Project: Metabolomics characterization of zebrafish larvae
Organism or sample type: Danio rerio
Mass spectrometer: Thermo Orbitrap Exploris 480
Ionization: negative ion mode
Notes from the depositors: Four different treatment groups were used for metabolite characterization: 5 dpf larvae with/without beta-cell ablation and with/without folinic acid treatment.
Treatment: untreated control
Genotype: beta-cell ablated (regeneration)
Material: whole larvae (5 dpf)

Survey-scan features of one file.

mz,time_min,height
619.019,9.51,4.3e5
119.035,9.51,4.2e5
440.998,9.51,4.0e5
178.973,9.51,3.7e5
360.989,9.51,3.5e5
427.019,9.51,3.5e5
634.994,9.51,3.2e5
715.039,9.51,2.9e5
106.986,9.51,2.8e5
194.989,9.51,2.6e5
370.011,9.51,2.6e5
267.046,9.51,2.4e5
282.958,9.51,2.4e5
179.038,9.51,2.1e5
410.987,9.51,2.1e5
331.000,9.51,2.1e5
664.983,9.51,2.0e5
701.023,9.51,1.9e5
523.001,9.51,1.9e5
349.049,9.51,1.8e5
265.075,9.51,1.8e5
731.012,9.51,1.8e5
590.967,9.51,1.7e5
210.000,9.51,1.6e5
260.976,9.51,1.6e5
456.972,9.51,1.5e5
113.981,9.51,1.5e5
716.997,9.51,1.4e5
236.065,9.51,1.4e5
303.982,9.51,1.4e5
248.997,9.51,1.3e5
431.052,9.51,1.3e5
166.994,9.51,1.3e5
574.993,9.51,1.3e5
538.975,9.51,1.2e5
605.004,9.51,1.2e5
413.003,9.51,1.2e5
620.978,9.51,1.2e5
364.961,9.51,1.0e5
292.002,9.51,1.0e5
239.997,9.51,1.0e5
746.986,9.51,9.8e4
524.996,9.51,9.6e4
273.992,9.51,9.6e4
110.981,9.51,9.5e4
299.006,9.51,9.3e4
385.985,9.51,9.3e4
298.932,9.51,9.3e4
452.014,9.51,8.8e4
381.009,9.51,8.5e4
650.967,9.51,8.4e4
426.981,9.51,8.0e4
656.997,9.51,8.0e4
672.971,9.51,8.0e4
396.972,9.51,7.9e4
283.029,9.51,7.9e4
560.978,9.51,7.6e4
380.935,9.51,7.5e4
813.016,9.51,7.5e4
754.975,9.51,7.4e4
508.964,9.51,7.3e4
307.985,9.51,7.2e4
191.989,9.51,7.0e4
390.983,9.51,7.0e4
355.995,9.51,6.9e4
446.964,9.51,6.9e4
495.006,9.51,6.8e4
158.995,9.51,6.3e4
268.942,9.51,6.3e4
687.006,9.51,6.2e4
658.955,9.51,6.1e4
576.952,9.51,6.1e4
308.979,9.51,6.0e4
702.981,9.51,5.8e4
680.957,9.51,5.8e4
584.979,9.51,5.5e4
494.949,9.51,5.4e4
509.022,9.53,1.2e5
492.990,9.53,1.1e5
428.977,9.53,8.3e4
426.961,9.53,6.9e4
478.975,9.53,6.9e4
168.028,9.53,6.2e4
642.982,9.53,5.5e4
740.957,9.53,5.4e4
85.004,9.55,5.4e5
98.025,9.55,2.1e5
221.031,9.57,1.7e5
92.011,9.57,8.2e4
171.027,9.61,2.0e5
75.009,9.64,1.8e5
98.025,9.64,1.3e5
106.041,9.64,7.9e4
109.041,9.64,5.9e4
134.047,9.65,1.0e5
92.011,9.70,8.1e4
96.970,9.77,5.4e5
112.986,9.77,2.5e5
83.025,9.77,2.4e5
101.024,9.77,1.0e5
